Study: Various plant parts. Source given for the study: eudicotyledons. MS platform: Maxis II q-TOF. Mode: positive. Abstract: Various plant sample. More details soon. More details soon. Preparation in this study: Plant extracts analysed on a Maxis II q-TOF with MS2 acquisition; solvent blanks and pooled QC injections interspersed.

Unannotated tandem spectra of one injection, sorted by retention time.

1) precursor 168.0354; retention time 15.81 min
# Mass RA
1 85.041 9
2 123.082 8
3 124.088 10
4 125.087 46
5 147.921 7
6 150.073 17
7 150.099 11
8 151.011 100
9 151.071 11
10 168.038 57

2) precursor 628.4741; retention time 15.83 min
# Mass RA
1 149.059 13
2 221.043 26
3 239.054 100
4 241.069 91
5 295.116 53
6 297.132 67
7 313.126 41
8 315.142 20
9 369.188 45
10 371.205 30

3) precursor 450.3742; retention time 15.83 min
# Mass RA
1 149.022 3
2 433.402 3
3 450.377 100

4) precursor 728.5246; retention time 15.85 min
# Mass RA
1 235.093 13
2 279.085 77
3 280.088 13
4 297.096 23
5 353.158 100
6 354.163 21
7 409.221 49
8 410.223 13
9 465.285 24
10 539.357 32

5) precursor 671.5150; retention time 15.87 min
# Mass RA
1 233.077 13
2 261.079 24
3 279.086 79
4 280.086 44
5 281.096 20
6 297.096 100
7 298.100 59
8 299.103 31
9 355.284 22
10 409.223 14

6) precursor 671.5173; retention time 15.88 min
# Mass RA
1 261.077 15
2 279.085 67
3 280.090 60
4 297.093 100
5 298.097 35
6 299.104 13
7 397.379 11
8 409.218 23
9 410.223 22
10 410.384 12

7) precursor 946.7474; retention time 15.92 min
# Mass RA
1 748.685 36
2 749.684 15
3 766.691 99
4 767.693 47
5 768.700 9
6 784.702 100
7 785.705 51
8 786.706 16
9 928.747 9
10 946.758 17

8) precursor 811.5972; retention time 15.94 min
# Mass RA
1 320.149 56
2 323.112 27
3 338.159 62
4 362.160 39
5 380.170 42
6 436.233 100
7 437.235 26
8 450.283 33
9 492.292 32
10 622.432 30

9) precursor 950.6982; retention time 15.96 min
# Mass RA
1 262.251 3
2 280.260 6
3 770.643 16
4 771.646 7
5 772.641 6
6 788.652 100
7 789.656 52
8 790.654 34
9 791.656 9
10 950.702 5

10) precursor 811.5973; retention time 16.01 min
# Mass RA
1 362.158 41
2 379.173 18
3 380.168 47
4 436.232 100
5 437.237 21
6 492.296 46
7 548.357 18
8 622.428 32
9 734.555 14
10 811.603 14

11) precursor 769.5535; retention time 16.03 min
# Mass RA
1 313.271 58
2 335.258 79
3 338.124 100
4 339.141 95
5 381.155 56
6 398.144 44
7 510.263 34
8 573.484 36
9 581.400 32
10 769.560 91

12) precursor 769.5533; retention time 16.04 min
# Mass RA
1 307.076 21
2 325.091 28
3 338.122 47
4 339.144 32
5 381.153 51
6 398.139 34
7 510.272 19
8 581.403 19
9 610.578 20
10 769.553 100

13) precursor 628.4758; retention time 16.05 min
# Mass RA
1 149.059 18
2 221.043 16
3 239.054 100
4 241.068 22
5 295.116 65
6 313.129 19
7 407.244 19
8 425.252 16
9 481.311 12
10 537.379 20

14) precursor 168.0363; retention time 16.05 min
# Mass RA
1 81.076 12
2 109.003 8
3 109.043 7
4 110.058 14
5 125.084 31
6 126.060 8
7 149.074 8
8 151.011 100
9 151.093 32
10 168.039 39

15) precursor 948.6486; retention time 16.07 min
# Mass RA
1 485.254 32
2 541.316 61
3 542.318 22
4 651.318 36
5 707.378 50
6 708.381 20
7 763.440 47
8 764.443 26
9 788.652 55
10 948.651 100

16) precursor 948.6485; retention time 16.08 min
# Mass RA
1 485.251 31
2 541.315 57
3 595.256 21
4 651.315 31
5 707.378 49
6 763.441 51
7 764.445 20
8 788.651 64
9 789.654 23
10 948.654 100

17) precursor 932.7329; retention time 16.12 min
# Mass RA
1 716.654 27
2 717.656 14
3 734.665 100
4 735.668 51
5 736.674 11
6 752.677 30
7 753.679 16
8 896.716 62
9 897.720 36
10 898.725 8

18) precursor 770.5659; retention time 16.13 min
# Mass RA
1 279.084 12
2 307.079 60
3 325.090 100
4 326.093 16
5 339.142 23
6 381.153 84
7 382.159 13
8 437.214 14
9 511.288 15
10 623.411 16

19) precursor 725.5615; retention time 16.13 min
# Mass RA
1 279.085 50
2 297.096 58
3 336.143 70
4 353.159 100
5 392.205 61
6 409.221 41
7 410.217 19
8 465.284 25
9 466.280 31
10 539.356 29

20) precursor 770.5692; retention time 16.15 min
# Mass RA
1 263.091 14
2 307.080 56
3 325.091 100
4 326.094 16
5 339.143 17
6 381.154 96
7 382.157 17
8 399.165 15
9 511.291 22
10 623.416 28

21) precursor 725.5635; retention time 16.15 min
# Mass RA
1 279.085 45
2 297.096 64
3 336.143 68
4 353.158 100
5 392.205 61
6 409.222 41
7 410.217 20
8 465.283 30
9 466.280 24
10 539.356 34

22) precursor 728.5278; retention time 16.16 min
# Mass RA
1 239.090 26
2 279.085 50
3 297.096 61
4 353.159 100
5 354.161 18
6 409.222 36
7 465.284 23
8 539.359 27
9 595.419 12
10 651.482 17

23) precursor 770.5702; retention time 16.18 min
# Mass RA
1 263.091 13
2 279.085 10
3 307.081 54
4 325.091 100
5 326.095 16
6 381.154 79
7 382.157 15
8 399.164 16
9 511.290 20
10 623.411 16

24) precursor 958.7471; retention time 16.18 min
# Mass RA
1 259.203 9
2 742.673 32
3 743.676 15
4 760.682 100
5 761.687 50
6 762.692 10
7 778.691 31
8 779.695 14
9 922.735 51
10 923.740 30

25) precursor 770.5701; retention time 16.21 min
# Mass RA
1 279.086 10
2 307.080 46
3 325.091 100
4 326.095 19
5 381.154 73
6 382.156 15
7 399.162 18
8 437.218 10
9 511.291 19
10 623.414 15

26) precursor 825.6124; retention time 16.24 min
# Mass RA
1 334.164 100
2 335.167 20
3 352.175 74
4 353.177 13
5 392.169 12
6 448.234 18
7 464.300 61
8 465.305 18
9 636.447 21
10 825.623 12

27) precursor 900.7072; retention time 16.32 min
# Mass RA
1 278.244 2
2 702.641 18
3 703.641 7
4 720.651 100
5 721.653 52
6 722.655 12
7 738.666 5
8 739.661 2
9 882.700 17
10 883.702 9

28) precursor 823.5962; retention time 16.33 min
# Mass RA
1 334.162 41
2 350.159 18
3 352.175 39
4 374.159 43
5 392.168 42
6 448.232 100
7 449.235 24
8 464.299 27
9 504.295 39
10 634.431 37

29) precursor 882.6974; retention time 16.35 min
# Mass RA
1 261.222 2
2 278.244 1
3 296.258 1
4 702.641 14
5 703.641 8
6 704.652 1
7 720.649 100
8 721.653 47
9 722.656 9
10 882.705 11

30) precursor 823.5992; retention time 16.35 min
# Mass RA
1 334.165 30
2 350.159 20
3 352.173 43
4 374.159 46
5 392.169 41
6 448.233 100
7 449.235 24
8 464.299 25
9 504.294 35
10 634.433 41

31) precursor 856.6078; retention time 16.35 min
# Mass RA
1 351.106 100
2 352.112 16
3 369.117 22
4 407.169 37
5 425.180 72
6 426.184 15
7 537.306 51
8 538.310 18
9 649.432 17
10 779.566 22

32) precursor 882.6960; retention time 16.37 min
# Mass RA
1 261.219 2
2 278.246 2
3 702.642 15
4 703.641 6
5 704.649 2
6 718.627 2
7 720.649 100
8 721.655 56
9 722.656 10
10 882.700 14

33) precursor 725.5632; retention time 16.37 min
# Mass RA
1 294.133 100
2 295.135 19
3 312.143 21
4 354.153 5
5 406.258 5
6 424.268 9
7 466.278 6
8 512.357 5
9 536.395 9
10 666.528 9

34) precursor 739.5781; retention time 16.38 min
# Mass RA
1 251.090 17
2 269.100 16
3 306.132 12
4 308.148 100
5 309.151 17
6 381.225 6
7 420.273 10
8 438.286 5
9 550.408 21
10 551.411 8

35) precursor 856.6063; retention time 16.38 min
# Mass RA
1 351.107 100
2 352.112 15
3 369.115 21
4 407.169 32
5 425.179 58
6 426.182 16
7 481.244 19
8 537.308 52
9 538.306 18
10 779.565 24

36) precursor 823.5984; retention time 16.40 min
# Mass RA
1 334.163 26
2 350.159 22
3 352.174 100
4 374.157 29
5 392.167 25
6 448.231 59
7 449.234 16
8 464.298 30
9 504.293 22
10 634.431 23

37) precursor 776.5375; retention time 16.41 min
# Mass RA
1 149.096 20
2 267.173 54
3 268.177 12
4 277.156 12
5 295.167 100
6 296.170 19
7 313.179 54
8 314.180 15
9 575.404 17
10 776.533 33

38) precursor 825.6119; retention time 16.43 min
# Mass RA
1 334.163 32
2 350.157 12
3 352.174 100
4 353.178 21
5 374.156 13
6 392.169 9
7 448.232 24
8 464.298 37
9 634.433 9
10 825.615 9

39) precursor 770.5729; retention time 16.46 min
# Mass RA
1 279.084 11
2 307.080 50
3 325.090 100
4 326.094 17
5 381.153 65
6 382.156 13
7 399.163 10
8 437.214 12
9 511.289 17
10 623.415 21

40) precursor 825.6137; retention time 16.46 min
# Mass RA
1 334.163 39
2 335.165 7
3 350.157 12
4 352.174 100
5 353.177 20
6 448.232 12
7 464.299 33
8 465.302 8
9 636.444 11
10 825.619 10

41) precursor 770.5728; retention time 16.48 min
# Mass RA
1 279.086 10
2 307.079 47
3 325.090 100
4 326.095 17
5 381.153 65
6 382.156 13
7 399.161 10
8 437.216 14
9 511.290 18
10 623.414 21

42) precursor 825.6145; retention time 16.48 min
# Mass RA
1 334.163 41
2 350.158 8
3 352.174 100
4 353.177 20
5 448.230 8
6 464.300 34
7 465.303 9
8 524.317 8
9 636.444 11
10 825.616 10

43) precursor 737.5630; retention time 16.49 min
# Mass RA
1 181.048 34
2 258.148 18
3 306.132 62
4 308.148 59
5 324.143 30
6 348.143 100
7 404.206 88
8 405.207 18
9 422.216 22
10 478.280 43

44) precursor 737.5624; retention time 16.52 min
# Mass RA
1 181.048 23
2 306.132 47
3 308.147 100
4 326.156 31
5 348.143 83
6 404.206 69
7 422.215 21
8 438.284 31
9 478.279 39
10 534.342 17

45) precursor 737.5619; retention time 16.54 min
# Mass RA
1 181.048 16
2 306.132 43
3 308.147 100
4 324.143 18
5 326.157 33
6 348.141 48
7 404.205 41
8 438.282 32
9 478.278 20
10 550.409 14

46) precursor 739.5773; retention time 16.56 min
# Mass RA
1 251.089 19
2 269.100 100
3 306.131 12
4 308.147 83
5 309.150 14
6 326.158 28
7 348.143 12
8 381.225 20
9 438.283 23
10 550.409 13

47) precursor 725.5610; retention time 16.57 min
# Mass RA
1 250.142 83
2 251.145 15
3 294.132 100
4 295.135 19
5 295.170 5
6 312.142 41
7 406.258 13
8 424.264 13
9 536.392 20
10 537.399 7

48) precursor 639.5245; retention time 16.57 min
# Mass RA
1 211.059 42
2 222.110 14
3 229.069 13
4 250.106 38
5 253.068 16
6 268.116 100
7 269.120 16
8 286.124 7
9 309.132 7
10 380.241 8

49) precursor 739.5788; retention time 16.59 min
# Mass RA
1 251.089 26
2 269.100 100
3 308.148 64
4 309.150 13
5 311.109 8
6 326.157 24
7 381.225 23
8 438.284 21
9 550.409 12
10 553.372 8

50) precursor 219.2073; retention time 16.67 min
# Mass RA
1 93.069 9
2 95.085 19
3 107.086 20
4 109.101 34
5 110.104 9
6 123.116 33
7 135.115 11
8 149.131 53
9 163.147 38
10 219.208 100

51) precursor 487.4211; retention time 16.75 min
# Mass RA
1 109.102 15
2 135.028 14
3 191.179 34
4 203.178 12
5 205.193 18
6 219.209 44
7 409.380 100
8 410.383 33
9 427.390 16
10 449.373 49

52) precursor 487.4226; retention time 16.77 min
# Mass RA
1 109.100 13
2 149.132 13
3 191.178 40
4 203.177 14
5 205.194 18
6 219.208 43
7 409.381 100
8 410.381 34
9 427.391 14
10 449.372 55

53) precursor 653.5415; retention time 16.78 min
# Mass RA
1 161.059 4
2 179.069 5
3 207.064 11
4 225.075 100
5 243.085 34
6 264.122 25
7 265.125 4
8 282.132 14
9 355.210 28
10 467.335 17

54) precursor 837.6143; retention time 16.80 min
# Mass RA
1 346.164 36
2 347.167 6
3 364.174 100
4 365.178 20
5 476.299 37
6 477.302 11
7 536.320 6
8 588.422 7
9 648.445 11
10 837.617 10

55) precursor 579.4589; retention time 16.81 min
# Mass RA
1 179.067 17
2 189.053 5
3 197.082 6
4 207.064 8
5 225.074 100
6 243.081 8
7 263.171 6
8 281.176 17
9 302.213 5
10 577.437 7

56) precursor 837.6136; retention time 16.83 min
# Mass RA
1 346.163 37
2 347.165 8
3 364.174 100
4 365.177 20
5 476.299 39
6 477.302 11
7 588.423 7
8 648.447 9
9 760.570 6
10 837.614 12

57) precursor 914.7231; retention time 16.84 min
# Mass RA
1 280.261 8
2 437.398 37
3 438.401 10
4 716.654 9
5 734.664 71
6 735.669 36
7 752.677 100
8 753.678 48
9 754.682 11
10 914.727 28

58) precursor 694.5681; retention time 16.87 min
# Mass RA
1 95.088 40
2 175.150 33
3 177.160 28
4 217.193 23
5 264.123 79
6 282.134 52
7 407.372 29
8 409.380 92
9 410.388 29
10 694.563 100

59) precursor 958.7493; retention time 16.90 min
# Mass RA
1 277.212 7
2 294.241 7
3 742.669 16
4 743.672 9
5 760.680 100
6 761.682 47
7 762.687 9
8 922.730 56
9 923.735 31
10 924.738 7

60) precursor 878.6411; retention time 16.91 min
# Mass RA
1 96.092 2
2 242.282 9
3 293.166 2
4 295.164 3
5 311.169 2
6 364.188 2
7 434.178 3
8 648.436 2
9 769.680 2
10 878.646 100

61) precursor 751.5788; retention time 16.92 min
# Mass RA
1 302.138 5
2 320.148 100
3 321.151 21
4 338.158 41
5 339.162 7
6 450.283 43
7 451.287 11
8 562.410 20
9 563.411 7
10 674.536 6

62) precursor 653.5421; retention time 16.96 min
# Mass RA
1 225.074 38
2 243.084 14
3 262.106 13
4 264.121 100
5 265.124 16
6 282.132 70
7 337.199 29
8 355.210 14
9 394.257 14
10 467.336 25

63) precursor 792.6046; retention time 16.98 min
# Mass RA
1 247.244 2
2 296.181 3
3 320.146 7
4 351.108 3
5 450.290 3
6 563.403 2
7 693.549 2
8 786.133 2
9 790.540 3
10 792.609 100

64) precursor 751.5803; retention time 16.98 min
# Mass RA
1 302.138 7
2 320.149 100
3 321.151 20
4 338.159 31
5 339.162 6
6 450.285 33
7 451.288 9
8 562.410 17
9 563.412 6
10 674.533 5

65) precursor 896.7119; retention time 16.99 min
# Mass RA
1 261.221 2
2 278.248 2
3 716.659 16
4 717.659 8
5 732.656 1
6 734.665 100
7 735.669 53
8 736.673 10
9 737.672 1
10 896.718 14

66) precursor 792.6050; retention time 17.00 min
# Mass RA
1 71.088 2
2 113.128 3
3 127.110 3
4 133.089 2
5 267.169 2
6 320.149 6
7 351.107 4
8 563.536 2
9 790.557 2
10 792.606 100

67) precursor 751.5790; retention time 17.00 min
# Mass RA
1 302.137 6
2 320.149 100
3 321.151 19
4 338.159 26
5 339.161 5
6 432.274 5
7 450.284 28
8 451.288 7
9 562.410 17
10 563.413 7

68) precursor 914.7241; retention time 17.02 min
# Mass RA
1 261.220 2
2 278.248 2
3 716.655 16
4 717.659 8
5 718.660 2
6 734.668 100
7 735.670 42
8 736.672 8
9 896.718 9
10 897.722 5

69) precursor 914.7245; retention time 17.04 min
# Mass RA
1 261.220 2
2 278.247 2
3 716.655 17
4 717.658 8
5 718.660 2
6 734.669 100
7 735.670 50
8 736.672 8
9 896.718 10
10 897.720 6

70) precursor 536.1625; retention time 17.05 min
# Mass RA
1 167.054 22
2 281.048 22
3 299.060 100
4 300.063 32
5 415.034 24
6 503.108 51
7 504.108 25
8 519.137 35
9 520.143 16
10 536.166 42

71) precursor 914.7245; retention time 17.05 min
# Mass RA
1 261.220 2
2 278.247 2
3 716.655 17
4 717.658 9
5 718.662 2
6 734.668 100
7 735.670 52
8 736.671 8
9 896.717 10
10 897.720 6

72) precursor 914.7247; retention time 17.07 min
# Mass RA
1 261.220 2
2 278.247 2
3 716.656 16
4 717.658 8
5 718.662 2
6 734.668 100
7 735.670 49
8 736.671 8
9 896.717 9
10 897.720 6

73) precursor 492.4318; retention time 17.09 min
# Mass RA
1 107.049 42
2 149.059 93
3 163.111 14
4 167.070 87
5 168.072 12
6 419.350 64
7 420.353 21
8 475.401 100
9 476.401 31
10 477.398 11

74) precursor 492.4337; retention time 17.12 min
# Mass RA
1 107.049 26
2 149.059 67
3 150.062 7
4 163.110 6
5 167.069 63
6 419.350 59
7 420.354 17
8 475.400 100
9 476.403 35
10 477.399 12

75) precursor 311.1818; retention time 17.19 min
# Mass RA
1 93.069 48
2 123.045 48
3 151.089 75
4 207.116 48
5 210.128 50
6 217.121 84
7 230.142 49
8 254.127 48
9 255.133 48
10 295.169 100

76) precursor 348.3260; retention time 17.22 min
# Mass RA
1 157.096 12
2 230.138 100
3 231.124 12
4 239.112 13
5 239.231 12
6 248.145 16
7 257.206 11
8 290.158 44
9 313.265 20
10 331.312 13

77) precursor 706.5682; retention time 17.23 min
# Mass RA
1 177.162 11
2 191.178 17
3 203.175 12
4 205.194 10
5 217.192 12
6 276.123 18
7 294.129 27
8 409.381 100
9 410.380 22
10 706.567 76

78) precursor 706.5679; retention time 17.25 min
# Mass RA
1 177.167 9
2 189.161 11
3 191.179 13
4 205.193 9
5 231.206 13
6 276.120 23
7 294.133 23
8 409.382 100
9 410.386 22
10 706.568 69

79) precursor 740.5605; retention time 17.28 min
# Mass RA
1 263.127 4
2 291.121 5
3 309.132 100
4 310.135 19
5 421.257 5
6 439.269 5
7 463.267 8
8 481.280 5
9 551.393 13
10 552.395 4

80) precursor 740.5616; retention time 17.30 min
# Mass RA
1 291.122 4
2 309.132 100
3 310.135 17
4 409.380 3
5 421.257 4
6 439.267 5
7 463.267 5
8 481.280 4
9 551.394 13
10 552.399 5

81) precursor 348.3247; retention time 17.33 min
# Mass RA
1 87.047 23
2 107.049 16
3 135.119 19
4 230.139 100
5 231.143 53
6 247.126 16
7 290.161 58
8 290.201 22
9 313.275 16
10 331.293 20

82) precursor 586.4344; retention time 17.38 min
# Mass RA
1 191.180 5
2 219.175 3
3 265.180 16
4 283.190 22
5 284.191 5
6 474.313 28
7 475.318 7
8 530.377 61
9 531.380 22
10 586.440 100

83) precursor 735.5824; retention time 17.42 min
# Mass RA
1 279.136 6
2 391.259 57
3 392.263 15
4 409.271 19
5 521.397 100
6 522.400 34
7 605.453 21
8 606.457 8
9 623.469 7
10 735.590 56

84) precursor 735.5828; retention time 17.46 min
# Mass RA
1 329.246 11
2 345.181 9
3 391.257 47
4 392.261 11
5 409.270 15
6 409.382 9
7 521.396 100
8 522.399 30
9 605.452 21
10 735.591 52

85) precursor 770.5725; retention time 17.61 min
# Mass RA
1 267.086 25
2 285.095 51
3 307.080 36
4 325.090 36
5 341.159 42
6 381.154 100
7 382.155 23
8 437.215 63
9 567.351 37
10 583.420 21

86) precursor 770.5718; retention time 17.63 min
# Mass RA
1 267.085 24
2 285.095 58
3 307.080 35
4 325.091 38
5 341.159 39
6 381.153 100
7 437.217 59
8 511.289 22
9 567.353 35
10 583.420 22

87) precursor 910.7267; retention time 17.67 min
# Mass RA
1 351.107 9
2 390.154 5
3 408.163 8
4 730.670 17
5 731.673 7
6 748.681 100
7 749.686 53
8 750.686 12
9 908.693 3
10 910.737 12

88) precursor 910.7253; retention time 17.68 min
# Mass RA
1 351.106 7
2 369.119 3
3 408.164 7
4 730.673 16
5 731.674 9
6 748.679 100
7 749.683 50
8 750.686 10
9 908.696 4
10 910.734 12

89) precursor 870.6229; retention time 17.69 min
# Mass RA
1 323.111 100
2 379.173 39
3 380.171 25
4 397.185 33
5 436.231 26
6 509.310 68
7 510.310 19
8 621.436 19
9 681.456 25
10 793.582 19

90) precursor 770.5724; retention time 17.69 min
# Mass RA
1 265.070 59
2 267.085 77
3 285.094 83
4 325.089 48
5 339.141 46
6 341.157 100
7 381.153 94
8 437.216 59
9 453.282 44
10 583.418 50

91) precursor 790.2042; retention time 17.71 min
# Mass RA
1 149.043 24
2 167.054 49
3 239.091 27
4 623.040 24
5 683.136 100
6 684.133 57
7 685.131 35
8 701.148 19
9 755.174 21
10 773.185 20

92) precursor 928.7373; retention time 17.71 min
# Mass RA
1 261.220 3
2 278.247 3
3 730.669 21
4 731.674 10
5 732.673 2
6 748.680 100
7 749.683 51
8 750.688 13
9 910.724 9
10 911.736 5

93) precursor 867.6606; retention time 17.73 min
# Mass RA
1 323.111 39
2 362.159 36
3 379.173 22
4 380.168 71
5 397.185 25
6 436.232 100
7 437.235 26
8 509.310 40
9 678.491 37
10 867.664 24

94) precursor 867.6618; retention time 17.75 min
# Mass RA
1 323.111 53
2 362.158 46
3 379.173 27
4 380.168 76
5 397.185 26
6 436.231 100
7 437.234 23
8 509.310 50
9 678.489 39
10 867.661 27

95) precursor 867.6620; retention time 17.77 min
# Mass RA
1 323.111 57
2 362.158 47
3 379.174 32
4 380.169 78
5 397.185 30
6 436.231 100
7 492.294 25
8 509.309 53
9 678.493 41
10 867.665 28

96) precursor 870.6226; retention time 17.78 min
# Mass RA
1 323.111 100
2 379.174 51
3 380.171 26
4 397.184 51
5 436.231 24
6 509.310 83
7 510.312 22
8 621.434 21
9 681.457 20
10 793.579 18

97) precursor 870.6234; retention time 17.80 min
# Mass RA
1 323.111 100
2 379.172 46
3 380.172 30
4 397.185 48
5 436.232 23
6 509.310 83
7 510.312 21
8 621.434 22
9 681.456 21
10 793.583 18

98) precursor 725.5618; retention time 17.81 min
# Mass RA
1 109.103 50
2 117.091 31
3 149.132 28
4 177.166 37
5 191.174 23
6 233.174 24
7 407.357 22
8 409.383 100
9 410.384 44
10 725.568 63

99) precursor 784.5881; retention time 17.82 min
# Mass RA
1 235.094 15
2 279.085 82
3 297.096 55
4 353.157 100
5 354.162 21
6 409.221 28
7 465.283 30
8 521.344 13
9 595.419 49
10 596.425 17

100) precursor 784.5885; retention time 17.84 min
# Mass RA
1 235.095 20
2 279.085 100
3 280.089 15
4 297.096 67
5 353.159 98
6 354.160 19
7 409.220 35
8 465.284 26
9 595.420 40
10 596.423 14

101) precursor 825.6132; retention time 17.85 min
# Mass RA
1 353.154 8
2 435.199 6
3 551.509 5
4 565.331 6
5 566.338 4
6 664.620 12
7 665.619 9
8 768.600 5
9 822.651 4
10 825.615 100

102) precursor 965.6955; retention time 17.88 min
# Mass RA
1 418.185 100
2 419.190 22
3 436.195 13
4 474.249 33
5 492.259 49
6 493.262 16
7 604.385 46
8 605.387 18
9 716.507 10
10 965.699 11

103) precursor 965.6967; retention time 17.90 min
# Mass RA
1 418.186 100
2 419.188 22
3 436.197 11
4 474.247 33
5 492.259 48
6 493.259 14
7 604.385 44
8 605.384 13
9 716.508 12
10 965.707 10

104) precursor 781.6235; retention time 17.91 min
# Mass RA
1 279.085 50
2 297.096 62
3 336.144 57
4 353.159 100
5 392.205 28
6 409.221 17
7 410.216 18
8 465.284 20
9 522.342 17
10 595.420 32

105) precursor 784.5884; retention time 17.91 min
# Mass RA
1 235.096 12
2 279.085 58
3 297.096 67
4 298.099 10
5 353.159 100
6 354.161 21
7 409.222 17
8 465.283 17
9 595.420 29
10 596.423 11

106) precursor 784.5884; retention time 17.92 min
# Mass RA
1 235.095 9
2 279.086 51
3 297.097 68
4 298.099 11
5 353.159 100
6 354.161 21
7 409.222 17
8 465.284 19
9 595.421 37
10 596.423 14

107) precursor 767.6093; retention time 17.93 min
# Mass RA
1 278.138 28
2 322.128 100
3 323.132 19
4 340.138 23
5 378.189 33
6 396.201 69
7 397.202 16
8 452.263 15
9 508.325 41
10 509.329 9

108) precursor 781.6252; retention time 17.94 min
# Mass RA
1 279.085 47
2 297.096 75
3 336.144 49
4 353.159 100
5 392.206 19
6 409.222 16
7 410.216 14
8 465.283 14
9 522.342 13
10 595.421 29

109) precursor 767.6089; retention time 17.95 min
# Mass RA
1 278.138 29
2 322.127 100
3 323.130 15
4 340.137 23
5 378.190 45
6 379.193 10
7 396.201 61
8 397.204 14
9 508.326 53
10 509.326 16

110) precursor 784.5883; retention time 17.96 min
# Mass RA
1 279.086 47
2 297.097 100
3 298.100 15
4 353.160 95
5 354.162 19
6 409.222 22
7 465.285 14
8 483.294 11
9 595.421 32
10 596.423 12

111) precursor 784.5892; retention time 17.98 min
# Mass RA
1 279.086 48
2 297.097 100
3 298.100 15
4 353.160 99
5 354.162 21
6 409.222 21
7 465.284 16
8 483.295 12
9 595.421 33
10 596.424 12

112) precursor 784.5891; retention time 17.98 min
# Mass RA
1 279.086 39
2 297.097 83
3 298.099 12
4 353.160 100
5 354.163 20
6 409.222 18
7 465.285 17
8 595.422 40
9 596.425 15
10 707.547 12

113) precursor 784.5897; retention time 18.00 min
# Mass RA
1 279.086 40
2 297.097 74
3 298.099 12
4 353.160 100
5 354.162 21
6 409.222 14
7 465.284 17
8 483.295 11
9 595.422 35
10 596.425 14

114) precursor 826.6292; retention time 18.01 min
# Mass RA
1 263.091 9
2 307.080 39
3 325.091 100
4 326.094 18
5 437.216 23
6 455.226 8
7 567.352 15
8 679.479 20
9 680.481 8
10 826.630 6

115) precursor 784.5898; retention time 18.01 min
# Mass RA
1 279.086 46
2 297.097 78
3 298.099 12
4 353.160 100
5 354.162 20
6 409.222 15
7 465.285 19
8 483.295 12
9 595.421 35
10 596.424 13

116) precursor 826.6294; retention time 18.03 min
# Mass RA
1 263.090 8
2 279.085 6
3 307.080 38
4 308.083 6
5 325.091 100
6 326.094 16
7 437.217 22
8 455.226 8
9 567.351 11
10 679.478 15

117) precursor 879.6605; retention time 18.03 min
# Mass RA
1 374.160 34
2 392.171 61
3 448.233 100
4 449.236 22
5 504.296 17
6 560.355 18
7 578.368 17
8 690.495 36
9 691.498 14
10 879.669 20

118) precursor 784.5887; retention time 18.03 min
# Mass RA
1 279.086 57
2 297.096 90
3 298.099 15
4 353.160 100
5 354.162 20
6 409.222 21
7 465.284 24
8 483.296 12
9 595.422 37
10 596.424 14
